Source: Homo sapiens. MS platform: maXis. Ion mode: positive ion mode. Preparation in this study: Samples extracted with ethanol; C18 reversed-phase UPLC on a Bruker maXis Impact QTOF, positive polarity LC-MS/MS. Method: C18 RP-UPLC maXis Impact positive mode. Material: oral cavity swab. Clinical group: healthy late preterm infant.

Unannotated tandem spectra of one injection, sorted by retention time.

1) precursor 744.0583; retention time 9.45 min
- 117.0917; 100
- 389.2542; 90
- 175.1342; 73
- 505.3366; 73
- 563.3805; 70
- 447.2952; 70
- 115.0765; 59
- 621.4216; 58
- 679.4624; 47
- 233.1758; 44
- 737.5080; 39
- 157.1233; 31
- 99.0815; 30
- 313.1990; 29
- 186.1249; 28
- 331.2122; 27
- 601.5223; 25
- 445.2807; 24
- 157.1035; 23
- 503.3221; 22
- 387.2398; 21
- 448.3004; 21
- 622.4296; 20
- 680.4663; 19
- 564.3831; 19
- 506.3418; 17
- 561.3639; 14
- 371.2437; 14

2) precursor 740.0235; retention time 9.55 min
- 87.0444; 100
- 200.1236; 62
- 601.5253; 61
- 117.0902; 51
- 203.1261; 50
- 447.2948; 47
- 417.2501; 43
- 563.3720; 43
- 737.5123; 40
- 341.1999; 39
- 337.1100; 37
- 719.4993; 36
- 720.0054; 36
- 184.0745; 35
- 475.2915; 34
- 505.3368; 30
- 99.0792; 30
- 621.4205; 29
- 175.1324; 27
- 261.1728; 26
- 389.2580; 26
- 157.1236; 25
- 359.2044; 24
- 533.3340; 24
- 319.2168; 23
- 157.1026; 23
- 115.0782; 22
- 445.2772; 20

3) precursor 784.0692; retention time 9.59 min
- 563.3789; 100
- 117.0917; 97
- 184.0733; 97
- 505.3392; 92
- 175.1339; 89
- 447.2940; 81
- 621.4232; 78
- 233.1766; 67
- 186.1249; 61
- 389.2534; 59
- 679.4634; 56
- 737.5076; 44
- 215.1497; 41
- 157.1223; 40
- 157.1054; 39
- 331.2107; 27
- 506.3417; 26
- 680.4717; 26
- 622.4301; 25
- 564.3834; 24
- 313.1967; 21
- 371.2415; 21
- 244.1665; 20
- 115.0763; 19
- 390.2555; 18
- 738.5225; 17
- 448.2986; 16
- 99.0811; 14

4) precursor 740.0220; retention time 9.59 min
- 87.0443; 100
- 601.5208; 77
- 737.5022; 75
- 117.0909; 69
- 720.0033; 66
- 719.4989; 60
- 157.1238; 49
- 447.2932; 46
- 505.3387; 44
- 115.0760; 41
- 341.1953; 40
- 200.1241; 39
- 175.1351; 38
- 337.1056; 37
- 417.2498; 36
- 203.1265; 35
- 475.2915; 34
- 563.3822; 33
- 602.5273; 33
- 679.4714; 32
- 184.0736; 30
- 621.4248; 29
- 261.1703; 23
- 680.4682; 23
- 622.4371; 22
- 229.1417; 21
- 215.1673; 21
- 738.5078; 21

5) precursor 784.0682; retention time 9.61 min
- 447.2963; 100
- 117.0919; 97
- 505.3365; 87
- 175.1345; 81
- 389.2522; 74
- 621.4227; 71
- 563.3796; 65
- 233.1764; 61
- 679.4644; 52
- 186.1251; 51
- 737.5071; 46
- 184.0749; 39
- 157.1055; 36
- 157.1227; 34
- 331.2129; 33
- 564.3834; 30
- 115.0765; 30
- 215.1464; 29
- 448.2945; 26
- 680.4655; 25
- 622.4268; 23
- 506.3416; 22
- 99.0818; 21
- 313.2030; 21
- 738.5064; 18
- 291.2189; 17
- 561.3625; 17
- 244.1664; 16

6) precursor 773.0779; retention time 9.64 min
- 117.0915; 100
- 505.3374; 86
- 175.1335; 83
- 389.2531; 83
- 447.2951; 79
- 563.3798; 71
- 621.4219; 65
- 679.4628; 52
- 115.0764; 51
- 233.1767; 45
- 737.5052; 38
- 157.1231; 37
- 331.2118; 30
- 186.1252; 29
- 99.0812; 28
- 157.1044; 28
- 680.4672; 23
- 313.2001; 23
- 445.2809; 22
- 564.3846; 21
- 503.3227; 20
- 738.5071; 19
- 622.4259; 18
- 506.3437; 18
- 371.2425; 18
- 108.0867; 18
- 561.3615; 16
- 448.2975; 16

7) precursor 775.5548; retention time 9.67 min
- 117.0920; 100
- 505.3376; 87
- 447.2946; 83
- 175.1339; 75
- 115.0764; 74
- 563.3806; 70
- 389.2536; 66
- 621.4227; 54
- 679.4635; 49
- 157.1224; 44
- 737.5060; 41
- 233.1758; 40
- 186.1256; 34
- 157.1053; 32
- 331.2125; 31
- 445.2797; 31
- 772.0224; 29
- 503.3243; 28
- 313.2011; 27
- 387.2374; 26
- 448.3000; 25
- 99.0810; 24
- 680.4658; 23
- 506.3397; 18
- 622.4273; 18
- 87.0450; 18
- 619.4086; 17
- 772.5287; 17

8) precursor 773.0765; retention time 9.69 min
- 771.5208; 100
- 117.0914; 33
- 505.3365; 27
- 447.2963; 26
- 115.0759; 25
- 175.1333; 25
- 389.2536; 22
- 563.3784; 19
- 679.4617; 18
- 621.4234; 17
- 233.1757; 14
- 737.5049; 13
- 503.3224; 13
- 157.1044; 13
- 186.1253; 12
- 445.2784; 12
- 157.1217; 11
- 313.2003; 10
- 331.2117; 10
- 387.2367; 9
- 561.3624; 8
- 619.4074; 7
- 506.3412; 7
- 622.4250; 6
- 564.3815; 6
- 185.1171; 6
- 738.5162; 6
- 677.4481; 6

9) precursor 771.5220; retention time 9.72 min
- 771.5215; 100
- 115.0763; 12
- 117.0922; 10
- 505.3384; 8
- 447.2948; 7
- 175.1347; 6
- 157.1236; 6
- 679.4635; 6
- 563.3816; 6
- 737.5081; 5
- 389.2535; 5
- 387.2397; 5
- 87.0450; 5
- 621.4212; 4
- 99.0811; 4
- 233.1762; 4
- 445.2781; 4
- 203.1288; 3
- 503.3239; 3
- 186.1248; 3
- 331.2116; 3
- 313.1992; 2
- 735.4925; 2
- 157.1041; 2
- 156.0981; 2
- 200.1226; 2
- 417.2469; 2
- 738.5106; 2

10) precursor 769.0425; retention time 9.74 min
- 87.0446; 100
- 117.0924; 71
- 748.5315; 51
- 184.0732; 47
- 115.0755; 43
- 233.1749; 41
- 737.5071; 41
- 200.1234; 39
- 417.2479; 37
- 563.3760; 35
- 99.0820; 33
- 679.4695; 33
- 533.3324; 31
- 475.2900; 30
- 749.0126; 30
- 157.1238; 29
- 175.1351; 27
- 337.1055; 27
- 389.2517; 25
- 621.4196; 24
- 359.1995; 24
- 229.1452; 23
- 203.1314; 22
- 505.3351; 22
- 649.4202; 20
- 445.2701; 19
- 365.1378; 17
- 206.1409; 14

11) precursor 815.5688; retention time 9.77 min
- 815.5656; 100
- 447.2992; 6
- 117.0919; 5
- 679.4683; 4
- 563.3783; 4
- 505.3390; 4
- 175.1341; 3
- 389.2523; 3
- 737.5084; 3
- 233.1779; 3
- 621.4234; 2
- 795.5450; 2
- 337.1064; 2
- 622.4260; 2
- 506.3447; 2
- 157.1096; 2
- 184.0726; 2
- 186.1267; 2
- 680.4669; 2
- 215.1456; 2
- 738.5173; 2
- 244.1709; 2
- 331.2098; 2
- 99.0804; 1
- 796.5633; 1
- 564.3867; 1
- 448.2958; 1
- 561.3661; 1

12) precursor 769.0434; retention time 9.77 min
- 87.0461; 100
- 475.2918; 60
- 563.3795; 54
- 621.4246; 52
- 748.5248; 50
- 115.0752; 47
- 447.2927; 46
- 203.1283; 45
- 233.1720; 41
- 184.0749; 41
- 157.1239; 39
- 117.0922; 36
- 359.2081; 35
- 175.1317; 35
- 389.2500; 33
- 337.1105; 32
- 679.4631; 32
- 533.3290; 31
- 99.0801; 31
- 749.5242; 29
- 319.2166; 28
- 200.1224; 28
- 505.3444; 27
- 738.5109; 25
- 748.9977; 25
- 331.2112; 24
- 417.2531; 24
- 649.4127; 24

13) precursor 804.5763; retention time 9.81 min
- 117.0918; 100
- 175.1337; 90
- 447.2957; 83
- 505.3382; 76
- 389.2548; 75
- 563.3804; 71
- 621.4230; 63
- 233.1769; 61
- 186.1250; 52
- 679.4653; 51
- 737.5080; 49
- 157.1225; 41
- 795.5475; 37
- 291.2199; 30
- 115.0758; 29
- 331.2107; 28
- 390.2565; 28
- 99.0813; 25
- 622.4283; 25
- 738.5141; 24
- 506.3420; 24
- 108.0873; 23
- 445.2805; 23
- 313.2010; 21
- 448.2993; 20
- 564.3833; 20
- 87.0446; 19
- 215.1463; 17

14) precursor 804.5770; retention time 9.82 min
- 117.0918; 100
- 447.2960; 80
- 505.3370; 73
- 175.1340; 65
- 563.3797; 57
- 389.2535; 55
- 621.4252; 51
- 679.4649; 49
- 157.1231; 47
- 233.1760; 47
- 737.5079; 39
- 115.0758; 39
- 186.1246; 31
- 795.5508; 28
- 99.0812; 26
- 157.1051; 26
- 331.2126; 24
- 313.1996; 24
- 622.4268; 23
- 680.4661; 21
- 448.2979; 18
- 564.3825; 17
- 503.3256; 17
- 445.2797; 17
- 215.1468; 15
- 390.2565; 15
- 619.4084; 15
- 796.5540; 14

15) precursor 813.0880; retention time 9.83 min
- 621.4250; 100
- 505.3365; 99
- 117.0918; 96
- 447.2960; 92
- 563.3781; 86
- 389.2523; 82
- 679.4661; 73
- 186.1255; 70
- 175.1328; 70
- 737.5074; 52
- 795.5475; 45
- 233.1766; 40
- 115.0760; 35
- 157.1222; 34
- 331.2102; 33
- 622.4275; 30
- 157.1075; 28
- 215.1467; 26
- 564.3827; 25
- 313.1995; 24
- 99.0818; 23
- 506.3401; 22
- 448.3007; 21
- 680.4636; 20
- 738.5093; 18
- 244.1678; 17
- 291.2175; 17
- 371.2422; 16

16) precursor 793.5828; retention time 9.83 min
- 175.1343; 100
- 117.0920; 98
- 108.0865; 82
- 157.1231; 62
- 233.1759; 42
- 115.0768; 37
- 99.0808; 36
- 87.0451; 35
- 137.1077; 32
- 166.1298; 19
- 176.1360; 13
- 291.2208; 9
- 337.1084; 9
- 309.2313; 9
- 101.0967; 9
- 59.0523; 8
- 195.1494; 8
- 425.3130; 7
- 173.1172; 7
- 349.2589; 7
- 251.1878; 7
- 367.2738; 7
- 438.2937; 6
- 159.1381; 6
- 234.1830; 5
- 204.1554; 5
- 118.0983; 5
- 101.0587; 5

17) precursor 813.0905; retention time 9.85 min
- 563.3788; 100
- 447.2960; 96
- 505.3371; 93
- 389.2530; 90
- 621.4216; 86
- 679.4612; 84
- 117.0914; 77
- 175.1342; 75
- 737.5047; 66
- 186.1262; 53
- 157.1059; 48
- 795.5466; 46
- 157.1225; 41
- 233.1765; 40
- 506.3379; 34
- 331.2107; 33
- 622.4277; 31
- 564.3815; 30
- 115.0757; 28
- 99.0807; 28
- 445.2800; 26
- 313.2000; 24
- 680.4679; 23
- 371.2411; 23
- 448.2974; 22
- 738.5114; 21
- 244.1677; 19
- 215.1473; 19

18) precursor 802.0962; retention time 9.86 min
- 117.0918; 100
- 447.2947; 92
- 389.2524; 85
- 175.1342; 79
- 621.4200; 70
- 505.3359; 70
- 679.4630; 66
- 563.3802; 66
- 800.5449; 65
- 115.0758; 56
- 233.1755; 46
- 737.5076; 42
- 795.5507; 41
- 157.1230; 40
- 186.1256; 39
- 445.2787; 30
- 157.1054; 30
- 331.2103; 27
- 99.0809; 26
- 622.4218; 24
- 796.5495; 22
- 619.4078; 21
- 564.3839; 21
- 738.5073; 20
- 561.3623; 20
- 448.2969; 19
- 503.3231; 19
- 677.4503; 19

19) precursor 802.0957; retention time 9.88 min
- 800.5443; 100
- 117.0918; 51
- 505.3384; 45
- 447.2961; 39
- 389.2515; 37
- 175.1338; 36
- 115.0763; 33
- 621.4230; 32
- 563.3786; 31
- 679.4636; 28
- 233.1769; 23
- 157.1237; 21
- 737.5059; 20
- 186.1254; 18
- 331.2108; 17
- 795.5486; 17
- 157.1054; 16
- 99.0809; 16
- 561.3634; 14
- 503.3200; 13
- 619.4045; 12
- 387.2385; 12
- 313.2003; 12
- 445.2800; 11
- 680.4688; 11
- 564.3812; 10
- 677.4512; 10
- 738.5148; 10

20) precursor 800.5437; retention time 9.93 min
- 800.5428; 100
- 117.0914; 13
- 175.1337; 11
- 621.4216; 8
- 115.0763; 8
- 505.3359; 8
- 447.2955; 7
- 563.3794; 7
- 389.2527; 7
- 679.4610; 7
- 87.0451; 6
- 99.0804; 6
- 157.1232; 6
- 737.5038; 5
- 157.1056; 4
- 186.1268; 4
- 795.5472; 4
- 233.1758; 4
- 108.0872; 3
- 417.2499; 3
- 503.3195; 3
- 331.2137; 3
- 796.5491; 3
- 622.4255; 3
- 387.2294; 3
- 200.1218; 3
- 506.3391; 3
- 445.2836; 3

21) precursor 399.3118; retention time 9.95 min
- 399.3097; 100
- 115.9642; 10
- 133.9745; 8
- 81.0709; 5
- 397.4571; 5
- 117.9617; 4
- 118.9674; 4

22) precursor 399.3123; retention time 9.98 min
- 399.3093; 100
- 150.0910; 11
- 115.9650; 9
- 133.9745; 8
- 116.9725; 6
- 396.4640; 5
- 118.9669; 5

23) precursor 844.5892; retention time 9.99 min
- 844.5865; 100
- 505.3364; 7
- 447.2983; 7
- 563.3792; 6
- 389.2566; 6
- 175.1335; 5
- 795.5499; 5
- 621.4199; 4
- 117.0911; 4
- 737.5035; 4
- 679.4633; 3
- 157.1046; 3
- 157.1241; 3
- 233.1741; 3
- 622.4306; 3
- 186.1245; 2
- 99.0813; 2
- 564.3806; 2
- 448.2967; 2
- 215.1445; 2
- 796.5551; 2
- 506.3372; 2
- 680.4669; 2
- 313.1958; 2
- 738.5138; 2
- 842.5884; 2
- 445.2738; 2
- 206.1395; 2

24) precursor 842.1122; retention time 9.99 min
- 563.3781; 100
- 117.0912; 83
- 505.3370; 81
- 447.2976; 77
- 621.4202; 75
- 186.1251; 73
- 679.4620; 70
- 389.2503; 60
- 175.1347; 59
- 157.1050; 54
- 795.5517; 44
- 157.1231; 42
- 215.1494; 41
- 233.1749; 40
- 737.5081; 39
- 313.2014; 30
- 738.5209; 28
- 99.0813; 27
- 115.0751; 26
- 244.1686; 25
- 337.1063; 25
- 448.2919; 23
- 503.3212; 23
- 506.3438; 23
- 622.4242; 22
- 680.4724; 22
- 796.5591; 21
- 273.1875; 21

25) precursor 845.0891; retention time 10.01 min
- 845.0900; 100
- 843.5825; 11
- 621.4181; 7
- 447.2939; 6
- 505.3387; 6
- 679.4636; 5
- 563.3774; 5
- 175.1341; 5
- 737.5016; 5
- 389.2532; 5
- 117.0917; 4
- 795.5502; 3
- 157.1047; 3
- 622.4258; 3
- 157.1218; 3
- 233.1755; 3
- 186.1261; 2
- 680.4688; 2
- 115.0755; 2
- 244.1656; 2
- 448.2991; 2
- 506.3409; 2
- 331.2114; 2
- 564.3834; 2
- 796.5523; 2
- 215.1462; 2
- 738.5060; 1
- 99.0807; 1

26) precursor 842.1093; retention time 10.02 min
- 447.2970; 100
- 505.3370; 99
- 679.4657; 97
- 563.3779; 94
- 117.0917; 93
- 175.1336; 92
- 389.2550; 82
- 621.4205; 73
- 99.0815; 72
- 737.5056; 72
- 186.1255; 65
- 795.5503; 60
- 233.1772; 51
- 157.1231; 47
- 738.5095; 46
- 115.0761; 44
- 564.3835; 37
- 157.1052; 37
- 244.1662; 32
- 331.2077; 28
- 448.3037; 28
- 622.4245; 27
- 387.2413; 26
- 215.1611; 25
- 796.5482; 23
- 215.1468; 23
- 273.1931; 23
- 506.3459; 23

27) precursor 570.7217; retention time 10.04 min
- 570.7216; 100
- 174.0725; 8
- 447.2963; 5
- 232.1143; 5
- 505.3365; 5
- 203.0948; 5
- 365.1476; 5
- 249.0638; 5
- 247.0498; 4
- 563.3780; 3
- 117.0922; 3
- 389.2496; 3
- 209.0347; 3
- 423.1877; 3
- 307.1037; 3
- 380.2509; 3
- 539.2804; 3
- 204.0928; 2
- 503.3213; 2
- 337.1049; 2
- 331.2094; 2
- 481.2347; 2
- 155.0786; 2
- 525.3561; 2
- 409.2678; 2
- 133.0865; 2
- 207.0208; 2
- 313.1995; 2

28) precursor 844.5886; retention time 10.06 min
- 844.5873; 100
- 563.3786; 6
- 117.0917; 6
- 447.2954; 5
- 505.3366; 5
- 679.4645; 5
- 621.4211; 5
- 737.5078; 5
- 389.2528; 4
- 175.1345; 4
- 186.1244; 4
- 795.5490; 3
- 622.4266; 3
- 233.1760; 3
- 157.1221; 2
- 331.2126; 2
- 99.0797; 2
- 564.3840; 2
- 680.4657; 2
- 157.1064; 2
- 215.1460; 2
- 506.3392; 2
- 448.2957; 2
- 796.5472; 1
- 313.2003; 1
- 115.0761; 1
- 738.5086; 1
- 445.2798; 1

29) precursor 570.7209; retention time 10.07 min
- 570.7202; 100
- 174.0737; 8
- 249.0630; 6
- 389.2528; 5
- 447.2946; 4
- 232.1167; 4
- 563.3795; 4
- 505.3388; 4
- 251.0593; 3
- 233.1145; 3
- 115.0751; 3
- 203.0928; 3
- 209.0339; 2
- 175.0710; 2
- 307.1036; 2
- 423.1898; 2
- 337.1014; 2
- 539.2747; 2
- 155.0809; 2
- 305.0906; 2
- 365.1504; 2
- 290.1575; 2
- 380.7492; 2
- 191.0225; 2
- 204.0894; 2
- 261.1366; 2
- 207.0181; 2
- 247.0512; 2

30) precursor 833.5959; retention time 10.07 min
- 117.0914; 100
- 175.1336; 78
- 447.2936; 75
- 830.0667; 65
- 505.3353; 64
- 389.2529; 62
- 563.3800; 61
- 679.4604; 49
- 621.4194; 48
- 115.0757; 46
- 157.1227; 46
- 737.5046; 45
- 233.1752; 39
- 795.5465; 37
- 830.5678; 36
- 157.1036; 33
- 186.1255; 31
- 738.5093; 28
- 99.0805; 26
- 445.2784; 24
- 680.4642; 23
- 829.5621; 22
- 622.4229; 22
- 619.4054; 20
- 506.3423; 20
- 215.1485; 19
- 503.3178; 17
- 87.0451; 17
